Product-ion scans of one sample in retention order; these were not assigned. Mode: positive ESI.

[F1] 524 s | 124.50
peak_mz: [55.055, 57.061, 58.065, 59.049, 59.072, 60.044, 61.027, 64.928, 65.038, 67.054, 68.058, 69.071, 70.065, 72.080, 73.063, 77.038, 81.066, 83.058, 84.080, 86.095, 91.054, 93.067, 103.055, 106.065, 107.068, 108.081, 109.009, 114.067, 114.094, 116.073, 118.086, 119.089, 120.074, 121.030, 121.087, 122.096]
abundance: [36, 69, 470, 298, 150, 45, 51, 32, 139, 48, 37, 32, 149, 135, 156, 57, 47, 41, 30, 60, 87, 81, 39, 53, 87, 77, 64, 62, 52, 42, 999, 87, 46, 89, 50, 39]

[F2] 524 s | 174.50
peak_mz: [55.054, 59.048, 70.065, 73.064, 77.038, 79.053, 84.082, 84.960, 91.052, 93.068, 103.040, 105.069, 112.891, 115.055, 117.061, 120.079, 130.065, 133.064, 134.058, 135.042, 135.104, 141.065, 149.024, 149.116, 150.028, 151.112, 152.066, 155.108, 156.084, 157.098, 159.088, 162.055, 162.112, 163.043, 164.141, 170.098]
abundance: [192, 180, 211, 231, 216, 230, 186, 176, 223, 320, 243, 183, 176, 171, 173, 282, 189, 369, 242, 265, 328, 211, 823, 224, 194, 211, 174, 260, 352, 339, 302, 211, 999, 533, 228, 256]

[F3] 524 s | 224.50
peak_mz: [77.037, 91.052, 93.068, 111.116, 117.067, 120.079, 121.067, 129.069, 133.089, 143.081, 149.023, 150.031, 157.109, 159.063, 161.098, 162.091, 165.054, 166.083, 177.054, 179.063, 182.094, 199.103, 203.055, 203.144, 205.157, 206.045, 207.158, 208.102, 210.120, 211.011, 214.090, 217.110, 219.175, 220.180, 221.186, 222.112]
abundance: [235, 227, 283, 187, 205, 566, 132, 168, 152, 172, 826, 152, 149, 385, 147, 126, 376, 191, 274, 132, 162, 127, 193, 141, 999, 148, 148, 141, 130, 137, 193, 351, 301, 310, 178, 239]

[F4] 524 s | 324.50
peak_mz: [73.028, 86.060, 87.043, 89.061, 120.081, 121.085, 124.079, 133.087, 135.108, 151.100, 152.065, 155.102, 166.088, 173.134, 176.112, 177.113, 183.095, 199.169, 221.139, 243.160, 248.964, 264.938, 265.167, 271.098, 301.141, 305.172, 307.169, 308.181, 309.138, 313.157, 314.161, 317.137, 318.198, 318.701, 319.202, 321.140]
abundance: [75, 109, 88, 520, 999, 146, 121, 739, 89, 82, 100, 73, 177, 118, 130, 427, 79, 114, 221, 147, 78, 114, 73, 81, 137, 98, 78, 83, 122, 358, 128, 173, 611, 191, 145, 170]

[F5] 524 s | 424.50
peak_mz: [86.059, 124.074, 138.089, 150.090, 157.098, 170.107, 176.105, 198.138, 202.122, 209.126, 225.165, 228.138, 235.142, 241.167, 242.151, 255.159, 261.160, 283.191, 283.692, 287.174, 297.686, 298.189, 310.217, 313.191, 346.210, 368.246, 395.269, 399.258, 410.771, 411.272, 411.774, 412.271, 419.776, 420.277, 421.761, 422.265]
abundance: [399, 99, 78, 170, 75, 99, 171, 379, 170, 110, 170, 90, 144, 235, 206, 393, 231, 190, 70, 155, 169, 63, 229, 141, 70, 92, 128, 79, 999, 712, 261, 65, 386, 243, 92, 65]

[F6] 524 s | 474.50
peak_mz: [86.059, 150.090, 176.105, 202.121, 211.145, 235.143, 242.150, 254.173, 255.159, 261.158, 263.137, 268.166, 287.174, 296.198, 296.699, 297.203, 297.686, 307.189, 310.694, 311.193, 313.190, 336.227, 339.214, 341.016, 353.216, 372.228, 423.778, 424.276, 445.119, 453.216, 457.276, 459.289, 466.304, 466.805, 467.307, 467.809]
abundance: [168, 61, 70, 58, 153, 93, 90, 189, 233, 127, 53, 174, 134, 502, 242, 67, 146, 59, 213, 96, 57, 93, 70, 60, 69, 62, 102, 73, 54, 87, 114, 54, 999, 669, 264, 60]

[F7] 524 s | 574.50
peak_mz: [120.080, 145.066, 147.046, 148.048, 177.086, 191.073, 235.103, 310.694, 322.214, 322.717, 323.702, 364.741, 365.242, 366.227, 379.234, 497.275, 498.280, 499.282, 541.840, 550.327, 551.330, 552.328, 552.823, 553.329, 555.280, 556.283, 557.288, 560.810, 561.318, 562.333, 564.356, 565.228, 570.361, 571.254, 572.256, 572.360]
abundance: [34, 29, 141, 32, 52, 51, 42, 41, 68, 31, 33, 92, 55, 36, 38, 154, 118, 49, 34, 214, 175, 74, 28, 34, 215, 66, 47, 34, 31, 29, 57, 43, 29, 999, 330, 39]

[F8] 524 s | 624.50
peak_mz: [235.145, 258.185, 261.159, 287.177, 343.236, 377.749, 420.273, 428.287, 513.345, 577.374, 577.872, 586.374, 586.881, 591.360, 592.361, 596.354, 597.368, 598.395, 599.398, 600.394, 605.358, 605.862, 606.371, 607.379, 608.269, 608.381, 609.386, 610.180, 613.350, 614.365, 615.387, 616.407, 616.847, 617.410, 618.401, 619.394]
abundance: [85, 144, 89, 76, 83, 81, 73, 63, 130, 79, 70, 93, 63, 169, 77, 80, 94, 737, 302, 91, 101, 121, 127, 68, 113, 432, 185, 101, 191, 97, 72, 999, 76, 507, 146, 76]

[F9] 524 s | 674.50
peak_mz: [133.085, 175.105, 177.110, 289.150, 418.193, 489.231, 602.312, 616.403, 632.907, 633.406, 633.911, 635.385, 636.386, 641.912, 642.414, 642.917, 652.411, 652.902, 653.416, 654.366, 655.284, 655.368, 655.781, 656.286, 656.372, 657.362, 658.374, 660.892, 661.396, 661.909, 666.270, 666.771, 667.415, 671.429, 671.880, 672.385]
abundance: [125, 78, 88, 111, 112, 152, 78, 76, 215, 174, 84, 392, 148, 270, 276, 118, 999, 135, 496, 890, 257, 252, 209, 88, 122, 401, 156, 95, 114, 75, 114, 73, 70, 81, 101, 119]

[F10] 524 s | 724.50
peak_mz: [284.201, 454.307, 489.227, 539.355, 624.411, 625.415, 688.440, 688.942, 689.433, 697.444, 697.946, 698.447, 701.415, 705.418, 707.422, 708.433, 708.935, 709.461, 710.461, 711.466, 712.424, 713.336, 714.188, 714.439, 715.434, 716.422, 716.929, 717.445, 718.442, 719.417, 721.414]
abundance: [106, 83, 77, 85, 161, 77, 121, 100, 66, 199, 196, 106, 62, 59, 58, 102, 80, 999, 568, 147, 86, 121, 60, 118, 78, 83, 78, 77, 74, 130, 59]

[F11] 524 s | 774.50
peak_mz: [709.449, 727.472, 743.971, 744.473, 744.971, 750.456, 751.458, 752.462, 752.784, 752.973, 753.478, 753.975, 754.473, 757.356, 758.377, 760.793, 761.469, 761.800, 762.135, 762.460, 763.454, 763.965, 764.458, 765.428, 766.433, 767.142, 767.442, 768.441, 769.450, 769.725, 769.976, 770.456, 771.803, 771.957, 772.458, 772.968]
abundance: [44, 50, 106, 97, 54, 399, 190, 88, 53, 162, 155, 78, 52, 113, 38, 38, 73, 67, 43, 54, 47, 47, 54, 999, 423, 55, 221, 81, 54, 48, 37, 44, 44, 36, 69, 46]

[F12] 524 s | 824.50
peak_mz: [735.482, 794.492, 794.997, 798.495, 798.834, 799.507, 800.016, 800.498, 800.993, 801.495, 802.498, 803.499, 803.832, 804.162, 804.491, 805.479, 806.489, 807.496, 808.004, 808.508, 808.828, 809.017, 809.511, 810.496, 811.478, 814.484, 816.490, 817.493, 818.475, 819.503, 820.538, 821.293, 821.536, 822.179, 822.521, 824.492]
abundance: [153, 119, 133, 153, 109, 236, 195, 213, 125, 158, 137, 112, 210, 304, 248, 127, 135, 225, 136, 520, 195, 356, 312, 136, 133, 137, 168, 124, 168, 190, 999, 108, 597, 110, 308, 127]

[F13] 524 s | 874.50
peak_mz: [820.535, 821.536, 838.548, 839.552, 840.540, 841.191, 841.536, 843.518, 849.525, 850.530, 852.517, 853.505, 854.509, 855.035, 855.525, 856.026, 856.524, 857.534, 858.522, 860.529, 861.534, 862.536, 863.025, 863.536, 864.045, 864.419, 864.544, 865.043, 865.418, 866.531, 867.517, 869.526, 870.529, 871.521, 872.537, 872.871]
abundance: [80, 59, 214, 118, 50, 23, 32, 22, 20, 40, 31, 25, 29, 34, 57, 24, 37, 20, 36, 999, 560, 178, 27, 80, 52, 61, 67, 36, 29, 21, 21, 28, 23, 25, 49, 50]

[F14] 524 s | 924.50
peak_mz: [900.542, 900.877, 901.538, 902.362, 902.520, 903.017, 903.542, 904.470, 905.482, 906.055, 906.473, 908.551, 909.224, 909.549, 909.896, 910.230, 910.559, 910.890, 911.199, 911.556, 912.544, 913.544, 914.559, 914.898, 915.234, 915.560, 915.902, 916.542, 917.548, 918.561, 919.563, 919.888, 920.078, 920.557, 921.449, 922.557]
abundance: [145, 87, 73, 126, 80, 75, 119, 999, 551, 103, 197, 107, 85, 177, 184, 183, 170, 102, 81, 132, 74, 77, 137, 190, 271, 270, 143, 92, 89, 249, 292, 102, 144, 184, 166, 96]

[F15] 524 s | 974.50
peak_mz: [931.593, 932.600, 946.586, 946.918, 948.235, 949.610, 950.617, 951.608, 951.922, 952.246, 952.593, 952.924, 953.352, 953.567, 953.902, 954.355, 954.578, 955.595, 956.583, 956.916, 957.250, 957.556, 958.546, 959.554, 962.576, 964.445, 964.544, 965.454, 965.545, 966.592, 967.586, 971.592, 972.596]
abundance: [31, 50, 17, 17, 17, 93, 147, 85, 29, 50, 55, 33, 36, 32, 19, 23, 28, 19, 19, 17, 17, 37, 37, 37, 25, 69, 20, 29, 27, 22, 17, 999, 592]

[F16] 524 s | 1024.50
peak_mz: [822.279, 839.333, 908.329, 926.361, 949.628, 989.616, 1000.610, 1001.594, 1002.099, 1002.266, 1003.600, 1004.921, 1005.584, 1006.087, 1007.097, 1007.644, 1008.628, 1009.614, 1010.615, 1011.319, 1011.603, 1012.298, 1013.568, 1014.616, 1015.404, 1015.612, 1016.281, 1016.410, 1016.624, 1016.937, 1017.410, 1017.600, 1018.413, 1018.606, 1021.401, 1022.585]
abundance: [56, 85, 49, 54, 50, 65, 63, 122, 50, 57, 48, 47, 93, 71, 48, 213, 126, 60, 123, 69, 85, 50, 79, 54, 999, 56, 56, 576, 56, 60, 193, 78, 72, 65, 76, 82]

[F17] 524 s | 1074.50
peak_mz: [860.512, 1042.678, 1043.682, 1044.657, 1050.482, 1051.479, 1052.481, 1053.362, 1053.490, 1053.610, 1054.323, 1054.407, 1054.620, 1055.342, 1055.607, 1056.101, 1057.611, 1058.419, 1058.613, 1059.406, 1059.618, 1060.678, 1061.687, 1062.668, 1063.296, 1063.557, 1063.665, 1065.141, 1065.602, 1066.629, 1068.634, 1069.108, 1069.609, 1070.623, 1071.657, 1072.459]
abundance: [96, 217, 106, 60, 668, 999, 389, 293, 158, 92, 127, 62, 95, 144, 73, 71, 83, 119, 108, 92, 110, 685, 470, 248, 64, 72, 119, 70, 64, 83, 66, 94, 114, 128, 82, 223]

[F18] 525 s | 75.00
peak_mz: [50.017, 51.025, 53.002, 53.040, 55.057, 56.050, 57.053, 59.051, 60.062, 60.082, 61.027, 61.040, 64.000, 65.039, 69.043, 70.065, 72.082, 73.066]
abundance: [38, 29, 130, 100, 46, 31, 21, 999, 106, 101, 54, 187, 33, 44, 182, 80, 181, 35]

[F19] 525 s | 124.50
peak_mz: [52.028, 53.041, 55.054, 56.047, 57.058, 58.066, 59.051, 59.072, 65.040, 66.044, 70.066, 72.082, 73.066, 77.039, 78.034, 81.034, 84.079, 84.961, 91.054, 92.056, 95.061, 100.079, 103.057, 106.068, 107.080, 109.008, 113.058, 114.091, 115.056, 117.065, 118.088, 119.042, 119.090, 121.032, 121.085, 122.098]
abundance: [49, 56, 54, 47, 71, 737, 299, 120, 214, 45, 137, 124, 133, 72, 48, 62, 88, 63, 109, 66, 67, 50, 56, 75, 56, 95, 48, 102, 59, 45, 999, 49, 55, 130, 129, 156]

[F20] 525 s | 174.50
peak_mz: [55.054, 69.070, 70.066, 73.064, 79.054, 84.958, 91.054, 95.083, 105.067, 107.083, 109.100, 110.062, 115.054, 119.081, 120.078, 125.101, 131.081, 133.064, 133.104, 134.061, 135.045, 142.989, 147.093, 149.021, 153.124, 155.103, 156.081, 159.075, 162.057, 162.112, 163.037, 163.112, 164.130, 171.094, 171.148, 172.111]
abundance: [304, 225, 247, 196, 218, 332, 274, 231, 252, 212, 299, 273, 209, 215, 449, 183, 281, 283, 179, 389, 429, 195, 200, 999, 213, 295, 225, 361, 313, 991, 335, 292, 187, 203, 256, 384]

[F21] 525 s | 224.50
peak_mz: [69.068, 77.039, 79.054, 91.054, 93.068, 103.054, 111.115, 120.081, 121.066, 127.112, 130.072, 135.115, 147.079, 149.023, 150.030, 155.070, 158.024, 159.067, 160.068, 162.094, 165.057, 166.086, 177.056, 187.089, 189.072, 191.080, 198.123, 199.173, 205.160, 209.154, 211.102, 214.090, 217.107, 219.170, 220.180, 222.116]
abundance: [201, 264, 178, 202, 195, 189, 287, 999, 298, 170, 218, 217, 183, 987, 197, 188, 202, 630, 192, 173, 337, 169, 315, 199, 173, 188, 183, 326, 708, 182, 176, 205, 535, 238, 322, 210]

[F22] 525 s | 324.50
peak_mz: [73.027, 86.059, 87.048, 89.060, 112.897, 120.082, 121.089, 131.070, 133.087, 152.072, 155.099, 164.070, 173.129, 177.113, 183.111, 187.098, 197.930, 221.142, 229.096, 253.121, 277.121, 285.132, 296.186, 301.149, 303.171, 305.169, 311.185, 313.158, 315.162, 316.178, 317.157, 318.201, 318.702, 319.201, 320.141, 321.138]
abundance: [69, 75, 74, 433, 81, 999, 77, 120, 644, 79, 67, 64, 79, 288, 75, 96, 116, 132, 73, 77, 73, 85, 66, 160, 66, 109, 96, 395, 71, 164, 104, 571, 228, 126, 64, 93]

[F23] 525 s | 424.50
peak_mz: [86.059, 124.075, 150.090, 170.105, 176.105, 198.138, 200.127, 202.122, 209.128, 225.162, 228.137, 235.143, 241.167, 242.151, 255.159, 261.159, 283.190, 287.175, 297.685, 298.186, 310.216, 313.187, 346.210, 368.243, 372.226, 395.268, 399.257, 410.770, 411.272, 411.774, 416.245, 419.775, 420.276, 420.777, 421.258, 421.760]
abundance: [351, 97, 156, 84, 214, 375, 75, 163, 114, 175, 92, 150, 236, 264, 412, 223, 199, 217, 188, 99, 242, 164, 81, 129, 76, 101, 81, 999, 783, 255, 79, 430, 313, 107, 90, 122]

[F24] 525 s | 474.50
peak_mz: [86.059, 147.063, 150.089, 176.105, 202.121, 211.145, 221.085, 235.144, 242.152, 254.173, 255.160, 261.159, 268.168, 287.174, 296.198, 296.702, 297.201, 297.685, 310.695, 311.195, 313.189, 336.228, 339.210, 341.016, 346.210, 372.226, 423.779, 424.282, 429.090, 445.121, 457.275, 459.286, 466.304, 466.806, 467.308, 467.810]
abundance: [172, 55, 65, 75, 72, 145, 56, 87, 115, 207, 261, 154, 181, 140, 518, 265, 62, 128, 271, 109, 76, 67, 57, 90, 73, 77, 107, 60, 57, 112, 94, 58, 999, 646, 266, 67]

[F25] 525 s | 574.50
peak_mz: [120.080, 145.067, 147.047, 148.048, 177.088, 191.073, 235.101, 310.694, 322.215, 322.714, 323.703, 364.742, 365.245, 366.228, 379.237, 497.281, 498.284, 499.281, 541.830, 550.326, 551.333, 552.328, 552.828, 553.338, 555.280, 556.284, 557.281, 560.820, 561.319, 564.362, 569.320, 570.367, 571.255, 572.259, 572.365, 572.864]
abundance: [34, 31, 156, 33, 45, 59, 39, 50, 78, 40, 41, 97, 62, 39, 35, 140, 107, 36, 36, 197, 133, 67, 37, 43, 245, 76, 47, 36, 32, 47, 32, 32, 999, 333, 34, 30]

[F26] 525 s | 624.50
peak_mz: [173.134, 258.186, 261.162, 287.178, 343.241, 355.074, 377.749, 420.275, 428.290, 513.340, 586.375, 586.878, 591.365, 596.352, 596.855, 597.371, 598.396, 599.396, 600.396, 605.355, 605.865, 606.360, 606.842, 607.373, 608.270, 608.382, 609.382, 610.180, 612.388, 613.344, 614.362, 615.383, 616.406, 616.849, 617.410, 618.409]
abundance: [80, 150, 101, 76, 73, 67, 108, 95, 74, 118, 111, 67, 160, 70, 71, 92, 713, 255, 75, 92, 106, 150, 81, 86, 95, 448, 196, 107, 82, 240, 119, 78, 999, 71, 439, 138]

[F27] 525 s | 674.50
peak_mz: [133.085, 175.106, 177.110, 289.150, 418.192, 489.229, 561.179, 602.317, 632.907, 633.408, 635.385, 636.389, 641.914, 642.415, 642.919, 652.410, 652.901, 653.415, 654.366, 655.284, 655.366, 655.783, 656.366, 657.365, 658.376, 659.377, 661.398, 661.911, 664.399, 666.273, 666.775, 671.879, 672.390]
abundance: [127, 107, 89, 105, 112, 195, 70, 74, 145, 131, 384, 121, 138, 217, 100, 999, 113, 495, 931, 160, 332, 209, 197, 508, 172, 86, 118, 89, 90, 110, 97, 123, 116]

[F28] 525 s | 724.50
peak_mz: [284.201, 489.226, 539.358, 624.411, 625.414, 688.439, 688.937, 697.444, 697.947, 698.443, 705.428, 706.425, 707.419, 708.422, 708.937, 709.464, 710.464, 711.458, 713.339, 714.436, 715.440, 716.428, 716.930, 717.434, 717.942, 719.426, 719.931, 720.431]
abundance: [95, 69, 74, 189, 64, 106, 110, 265, 191, 111, 61, 65, 91, 110, 78, 999, 564, 166, 61, 174, 85, 122, 103, 83, 65, 148, 61, 71]

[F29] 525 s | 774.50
peak_mz: [727.471, 728.478, 743.977, 744.480, 744.975, 750.461, 751.464, 751.961, 752.465, 752.794, 752.980, 753.483, 753.981, 754.474, 755.459, 756.457, 757.364, 758.447, 760.789, 761.470, 761.804, 762.135, 763.455, 763.967, 764.466, 765.433, 766.441, 766.806, 767.439, 768.445, 769.451, 769.972, 770.227, 770.466, 772.460, 772.966]
abundance: [55, 35, 101, 81, 52, 383, 183, 34, 77, 36, 149, 148, 77, 38, 35, 41, 68, 34, 41, 71, 57, 33, 51, 54, 55, 999, 443, 35, 205, 76, 50, 48, 35, 40, 60, 43]

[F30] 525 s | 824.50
peak_mz: [735.489, 794.502, 794.997, 798.498, 798.832, 799.166, 799.507, 800.013, 800.497, 800.997, 801.480, 803.492, 803.826, 804.167, 804.492, 804.823, 806.485, 807.500, 807.998, 808.514, 808.826, 809.018, 809.507, 810.024, 810.503, 811.494, 812.491, 813.480, 816.493, 817.489, 818.487, 819.489, 820.007, 820.534, 821.532, 822.528]
abundance: [177, 186, 157, 165, 195, 118, 316, 222, 270, 129, 182, 143, 223, 190, 244, 151, 157, 276, 165, 607, 234, 414, 401, 142, 130, 120, 132, 125, 118, 125, 133, 158, 138, 999, 644, 315]

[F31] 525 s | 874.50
peak_mz: [820.532, 821.539, 838.547, 839.550, 840.544, 840.850, 841.186, 841.525, 849.524, 850.028, 850.527, 851.023, 852.528, 853.507, 854.504, 855.044, 855.535, 856.035, 856.523, 857.523, 858.521, 859.513, 860.529, 861.532, 862.534, 863.533, 864.043, 864.415, 864.551, 865.044, 865.424, 865.522, 866.524, 868.510, 872.539, 872.875]
abundance: [79, 46, 341, 171, 72, 20, 25, 34, 23, 35, 39, 21, 27, 23, 27, 30, 62, 22, 30, 21, 28, 24, 999, 534, 170, 71, 56, 45, 68, 54, 31, 23, 28, 19, 45, 48]

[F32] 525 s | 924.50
peak_mz: [898.551, 900.545, 901.535, 902.012, 902.365, 902.518, 904.465, 905.219, 905.477, 905.844, 906.057, 906.493, 907.515, 908.539, 909.233, 909.549, 909.896, 910.224, 910.551, 911.074, 911.547, 912.546, 914.555, 914.894, 915.230, 915.554, 915.890, 916.229, 916.530, 918.555, 919.563, 920.065, 920.490, 920.565, 921.437, 922.556]
abundance: [88, 91, 81, 93, 125, 109, 999, 79, 522, 87, 83, 247, 135, 80, 109, 184, 186, 201, 262, 88, 155, 103, 95, 159, 242, 220, 163, 99, 94, 246, 269, 165, 136, 155, 127, 110]

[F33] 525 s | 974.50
peak_mz: [931.601, 932.600, 933.597, 946.587, 946.919, 947.262, 947.580, 949.602, 950.618, 951.605, 951.918, 952.251, 952.585, 952.924, 953.248, 953.572, 954.589, 955.576, 956.566, 957.251, 957.560, 958.551, 959.567, 960.574, 961.582, 964.453, 965.240, 965.451, 965.909, 966.451, 966.581, 968.576, 971.367, 971.593, 972.597]
abundance: [34, 52, 19, 26, 18, 18, 20, 103, 142, 95, 40, 58, 70, 26, 28, 20, 22, 21, 28, 20, 36, 26, 23, 34, 24, 141, 22, 85, 22, 23, 25, 19, 39, 999, 587]

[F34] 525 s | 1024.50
peak_mz: [983.611, 984.605, 988.601, 988.940, 989.276, 989.612, 989.949, 990.291, 990.634, 993.606, 993.953, 999.601, 1001.592, 1002.605, 1003.595, 1004.604, 1005.086, 1005.599, 1007.648, 1008.655, 1009.624, 1011.623, 1013.084, 1013.597, 1014.593, 1015.409, 1016.408, 1016.620, 1017.415, 1017.619, 1017.932, 1018.614, 1020.634, 1021.035, 1021.605, 1022.611]
abundance: [110, 85, 102, 128, 177, 226, 107, 98, 90, 87, 93, 87, 120, 87, 120, 83, 88, 90, 260, 234, 87, 86, 90, 101, 133, 999, 560, 128, 195, 104, 98, 83, 89, 89, 105, 121]

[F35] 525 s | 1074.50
peak_mz: [860.526, 1038.654, 1039.639, 1042.662, 1043.673, 1046.627, 1050.481, 1051.485, 1052.475, 1052.632, 1053.369, 1053.480, 1053.618, 1054.353, 1054.608, 1055.586, 1056.269, 1056.638, 1057.637, 1058.633, 1059.411, 1059.620, 1060.681, 1061.687, 1062.337, 1062.676, 1063.660, 1064.002, 1065.678, 1067.600, 1068.625, 1069.604, 1070.112, 1070.599, 1072.469, 1072.652]
abundance: [91, 83, 114, 260, 153, 109, 689, 999, 453, 97, 173, 170, 96, 148, 189, 121, 99, 134, 90, 150, 106, 100, 958, 662, 90, 326, 92, 84, 82, 82, 168, 116, 84, 151, 232, 88]

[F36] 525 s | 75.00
peak_mz: [51.023, 53.003, 53.040, 55.057, 56.053, 57.036, 57.055, 58.030, 58.066, 59.051, 60.081, 61.038, 69.044, 70.066, 72.046, 72.082]
abundance: [12, 63, 46, 17, 34, 13, 49, 26, 35, 999, 63, 262, 229, 48, 49, 29]

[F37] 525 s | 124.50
peak_mz: [55.056, 56.051, 57.069, 58.065, 59.049, 59.073, 61.040, 65.038, 66.043, 67.047, 69.070, 70.065, 72.080, 73.063, 77.036, 78.031, 81.068, 83.059, 84.959, 91.054, 93.052, 102.092, 106.071, 107.061, 108.082, 109.094, 114.061, 114.090, 116.065, 117.056, 118.086, 119.082, 120.080, 121.030, 121.091, 122.085]
abundance: [68, 53, 35, 711, 333, 216, 52, 158, 54, 44, 38, 125, 186, 129, 124, 51, 41, 45, 88, 115, 76, 38, 81, 60, 47, 47, 89, 89, 90, 45, 999, 110, 105, 178, 36, 60]

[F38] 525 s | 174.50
peak_mz: [55.054, 59.051, 73.065, 79.053, 84.960, 91.054, 93.069, 103.046, 105.071, 110.062, 118.083, 120.085, 123.082, 130.061, 131.081, 133.066, 133.100, 134.062, 135.045, 136.076, 136.100, 145.067, 149.024, 150.025, 152.068, 153.126, 156.087, 159.101, 162.055, 162.112, 163.039, 163.117, 167.082, 170.104, 171.109, 172.107]
abundance: [276, 195, 297, 346, 257, 339, 204, 215, 235, 338, 211, 288, 206, 540, 203, 293, 254, 294, 502, 218, 256, 284, 999, 292, 251, 199, 201, 393, 225, 723, 422, 368, 241, 497, 442, 530]

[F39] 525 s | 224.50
peak_mz: [77.038, 91.056, 93.070, 103.057, 111.117, 120.083, 121.030, 121.085, 125.088, 129.071, 131.047, 141.000, 145.100, 149.024, 156.074, 159.064, 160.079, 161.097, 162.093, 165.056, 166.086, 177.055, 177.129, 179.095, 180.089, 191.109, 205.162, 206.164, 208.135, 209.138, 210.137, 212.128, 217.181, 219.177, 220.183, 222.115]
abundance: [149, 186, 205, 168, 188, 832, 133, 168, 122, 145, 165, 196, 159, 999, 126, 454, 165, 140, 151, 305, 284, 209, 192, 124, 124, 134, 745, 128, 220, 129, 123, 203, 143, 376, 182, 253]

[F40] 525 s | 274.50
peak_mz: [57.071, 85.030, 99.082, 121.030, 130.055, 133.091, 137.130, 138.085, 139.037, 149.025, 150.029, 151.032, 161.099, 201.110, 202.118, 205.087, 209.128, 223.106, 229.219, 232.984, 235.179, 253.145, 258.113, 259.119, 259.200, 260.188, 261.080, 261.194, 263.166, 263.235, 264.940, 265.198, 269.164, 270.287, 271.201, 272.191]
abundance: [26, 105, 15, 55, 12, 12, 13, 13, 12, 999, 71, 18, 18, 63, 13, 56, 15, 24, 15, 16, 12, 14, 20, 14, 13, 239, 13, 40, 14, 14, 15, 17, 13, 25, 14, 17]

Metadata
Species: Homo sapiens
Instrument: TripleTOF 5600+
Sample: method: SWATH positive mode; material: serum; clinical group: NASH without carcinoma
Title: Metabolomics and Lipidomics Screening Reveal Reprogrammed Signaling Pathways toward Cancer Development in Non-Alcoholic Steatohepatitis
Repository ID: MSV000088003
